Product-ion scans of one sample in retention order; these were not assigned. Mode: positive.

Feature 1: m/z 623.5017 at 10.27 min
moz <- c(248.920, 253.104, 255.127, 317.245, 318.244, 329.244, 331.949, 337.223, 338.217, 341.247, 351.963, 353.969, 411.991, 413.953, 455.983, 477.973, 540.001, 621.477, 621.843, 621.880, 621.934, 623.495)
rel_int <- c(15, 14, 34, 31, 22, 36, 31, 17, 15, 70, 21, 14, 18, 21, 26, 38, 100, 14, 16, 16, 72, 26)

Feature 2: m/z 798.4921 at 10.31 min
moz <- c(148.006, 225.113, 395.257, 484.248, 502.252, 520.266, 542.251, 543.256, 544.250, 659.486, 677.510, 678.522, 798.495)
rel_int <- c(15, 4, 6, 16, 17, 4, 98, 32, 10, 6, 25, 4, 100)

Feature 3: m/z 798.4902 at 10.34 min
moz <- c(148.007, 395.250, 484.241, 502.260, 520.267, 542.125, 542.250, 543.249, 544.244, 659.503, 677.510, 784.521, 798.491)
rel_int <- c(14, 8, 10, 11, 6, 5, 100, 22, 9, 5, 18, 4, 82)

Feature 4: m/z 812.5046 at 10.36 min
moz <- c(264.263, 419.242, 462.685, 487.335, 524.225, 528.272, 542.138, 542.254, 543.252, 544.183, 544.239, 555.393, 557.338, 572.174, 643.531, 809.583, 810.619, 812.501)
rel_int <- c(15, 5, 5, 5, 5, 8, 9, 100, 36, 8, 14, 10, 6, 9, 6, 9, 6, 100)

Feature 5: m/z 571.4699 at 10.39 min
moz <- c(119.090, 137.127, 152.118, 284.307, 287.193, 289.213, 290.212, 291.228, 305.246, 315.227, 316.225, 317.209, 317.251, 319.246, 568.563, 571.468)
rel_int <- c(11, 13, 11, 12, 10, 100, 34, 21, 10, 30, 10, 13, 31, 15, 12, 36)

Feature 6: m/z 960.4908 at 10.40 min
moz <- c(542.251, 543.248, 824.333, 824.512, 825.434, 825.515, 826.519)
rel_int <- c(34, 11, 4, 100, 11, 47, 17)

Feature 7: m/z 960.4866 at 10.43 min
moz <- c(542.252, 543.259, 824.317, 824.375, 824.511, 825.392, 825.514, 826.472, 826.516)
rel_int <- c(23, 9, 7, 10, 100, 7, 50, 6, 19)

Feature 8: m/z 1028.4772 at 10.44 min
moz <- c(542.248, 543.247, 544.261, 685.455, 754.457, 824.343, 824.423, 824.519, 825.516, 826.477, 826.520, 827.501, 892.505, 893.497, 1025.691, 1026.596)
rel_int <- c(15, 5, 4, 5, 6, 5, 19, 100, 48, 8, 23, 4, 4, 5, 5, 4)

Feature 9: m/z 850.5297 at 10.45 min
moz <- c(147.125, 295.962, 299.115, 457.320, 502.246, 526.203, 526.245, 527.255, 540.241, 542.079, 542.255, 543.260, 544.266, 780.441, 780.501, 780.568, 781.469, 782.482, 847.663, 848.509, 848.613, 850.529)
rel_int <- c(6, 6, 6, 6, 9, 9, 32, 11, 6, 8, 81, 22, 11, 24, 36, 8, 11, 12, 9, 8, 7, 100)

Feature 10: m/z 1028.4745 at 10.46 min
moz <- c(542.250, 824.341, 824.513, 825.390, 825.508, 826.460, 826.521, 827.500, 893.494, 896.553, 1025.716)
rel_int <- c(13, 5, 100, 4, 51, 10, 30, 6, 5, 11, 4)

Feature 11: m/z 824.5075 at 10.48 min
moz <- c(542.250, 543.252, 544.251, 824.507)
rel_int <- c(81, 27, 9, 100)

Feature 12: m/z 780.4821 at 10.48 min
moz <- c(126.021, 148.006, 158.962, 208.062, 213.156, 319.238, 337.250, 369.338, 395.264, 462.264, 463.269, 484.251, 485.254, 526.260, 527.243, 528.270, 633.468, 643.520, 651.496, 652.512, 777.501, 780.476)
rel_int <- c(7, 25, 7, 12, 6, 10, 26, 6, 7, 33, 11, 8, 10, 83, 34, 9, 7, 15, 10, 13, 10, 100)

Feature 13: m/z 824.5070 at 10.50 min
moz <- c(542.249, 543.253, 544.252, 824.506)
rel_int <- c(83, 24, 7, 100)

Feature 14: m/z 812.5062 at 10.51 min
moz <- c(142.937, 264.264, 542.165, 542.248, 543.189, 543.243, 544.141, 544.225, 544.255, 809.629, 810.494, 812.509)
rel_int <- c(4, 5, 11, 92, 5, 26, 4, 5, 5, 5, 10, 100)

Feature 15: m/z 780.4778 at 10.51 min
moz <- c(148.003, 227.141, 319.246, 337.249, 395.249, 462.254, 463.266, 484.235, 485.252, 499.294, 526.165, 526.260, 527.262, 528.212, 643.519, 651.476, 652.502, 653.490, 776.512, 777.497, 778.446, 780.480)
rel_int <- c(24, 23, 7, 25, 8, 32, 16, 13, 8, 6, 11, 100, 36, 7, 11, 10, 15, 8, 6, 7, 9, 88)

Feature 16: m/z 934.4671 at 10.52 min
moz <- c(319.134, 526.265, 527.255, 542.250, 543.236, 627.420, 643.454, 652.346, 652.446, 655.465, 798.290, 798.493, 799.488, 800.489, 812.530, 824.452, 824.515, 866.511, 870.505, 931.618, 931.695, 932.682)
rel_int <- c(5, 5, 8, 42, 8, 7, 5, 5, 6, 5, 7, 100, 45, 15, 5, 6, 11, 7, 5, 7, 6, 6)

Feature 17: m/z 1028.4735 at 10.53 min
moz <- c(542.214, 542.256, 754.480, 755.367, 755.476, 824.504, 825.512, 826.511, 892.496, 960.495)
rel_int <- c(6, 20, 4, 5, 4, 100, 54, 16, 6, 5)

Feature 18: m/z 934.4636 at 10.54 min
moz <- c(363.210, 542.247, 543.242, 544.219, 649.355, 654.424, 678.471, 679.438, 798.360, 798.409, 798.491, 799.395, 799.503, 800.503, 802.358, 824.430, 824.496, 825.511, 866.517, 870.509, 930.724, 931.705)
rel_int <- c(6, 15, 9, 5, 5, 8, 5, 7, 8, 11, 100, 14, 36, 17, 5, 7, 7, 5, 7, 5, 6, 6)

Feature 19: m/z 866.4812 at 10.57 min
moz <- c(542.251, 543.254, 544.222, 796.481, 798.498, 799.497, 800.504, 812.486)
rel_int <- c(55, 13, 9, 5, 100, 48, 18, 5)

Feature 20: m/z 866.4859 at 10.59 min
moz <- c(263.240, 349.234, 542.251, 543.211, 543.265, 796.489, 798.248, 798.343, 798.496, 799.492, 800.474, 801.517)
rel_int <- c(4, 5, 77, 6, 18, 7, 5, 10, 100, 55, 20, 5)

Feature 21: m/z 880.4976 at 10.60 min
moz <- c(107.971, 484.251, 542.190, 542.260, 543.267, 545.262, 597.405, 600.420, 798.523, 812.354, 812.431, 812.508, 813.382, 813.517, 814.533, 815.515, 824.248, 824.517, 825.470, 825.509, 826.510, 877.634)
rel_int <- c(6, 6, 26, 51, 15, 6, 10, 7, 9, 11, 30, 100, 12, 46, 14, 9, 6, 29, 6, 14, 10, 8)

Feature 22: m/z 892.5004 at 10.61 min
moz <- c(542.252, 543.249, 824.507, 825.511, 826.507, 827.514)
rel_int <- c(26, 9, 100, 49, 17, 5)

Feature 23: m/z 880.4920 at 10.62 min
moz <- c(148.008, 167.142, 216.887, 216.928, 317.248, 318.249, 351.190, 542.173, 542.239, 543.258, 544.260, 644.512, 798.447, 812.510, 813.519, 814.444, 814.504, 824.473, 824.509, 825.503, 826.501, 877.636)
rel_int <- c(5, 5, 5, 5, 5, 6, 7, 5, 32, 17, 8, 6, 6, 100, 36, 10, 16, 21, 31, 22, 7, 12)

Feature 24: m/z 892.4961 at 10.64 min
moz <- c(542.248, 543.250, 824.509, 825.510, 826.512, 827.520)
rel_int <- c(33, 8, 100, 55, 18, 6)

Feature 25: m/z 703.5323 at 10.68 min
moz <- c(124.096, 162.131, 226.950, 332.173, 333.153, 335.180, 336.163, 418.291, 701.585)
rel_int <- c(6, 5, 17, 9, 12, 100, 10, 6, 7)

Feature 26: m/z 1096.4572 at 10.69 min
moz <- c(542.241, 543.241, 798.495, 824.242, 824.506, 825.415, 825.500, 826.511, 827.513, 892.472, 894.542, 896.561, 960.444, 961.499, 961.544, 962.519)
rel_int <- c(10, 4, 5, 6, 100, 13, 46, 24, 6, 4, 5, 6, 7, 6, 4, 5)

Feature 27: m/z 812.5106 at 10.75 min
moz <- c(148.007, 542.252, 543.258, 544.250, 812.507)
rel_int <- c(7, 97, 31, 8, 100)

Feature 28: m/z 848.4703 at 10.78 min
moz <- c(158.962, 226.905, 226.947, 526.264, 527.266, 528.261, 529.258, 542.244, 543.240, 780.310, 780.342, 780.481, 781.467, 782.490)
rel_int <- c(10, 4, 4, 27, 9, 5, 5, 11, 4, 5, 6, 100, 29, 19)

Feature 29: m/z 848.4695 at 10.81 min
moz <- c(158.975, 226.949, 526.258, 527.251, 542.164, 542.200, 542.257, 543.254, 595.435, 645.540, 712.505, 780.333, 780.482, 781.331, 781.485, 782.487, 783.505)
rel_int <- c(5, 6, 26, 7, 6, 5, 24, 5, 5, 4, 5, 5, 100, 5, 35, 15, 4)

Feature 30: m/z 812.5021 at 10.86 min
moz <- c(158.970, 315.219, 542.250, 543.261, 544.222, 809.562, 810.479, 812.509)
rel_int <- c(5, 4, 100, 21, 6, 5, 5, 92)

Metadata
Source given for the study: animalia
MS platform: maXis
Preparation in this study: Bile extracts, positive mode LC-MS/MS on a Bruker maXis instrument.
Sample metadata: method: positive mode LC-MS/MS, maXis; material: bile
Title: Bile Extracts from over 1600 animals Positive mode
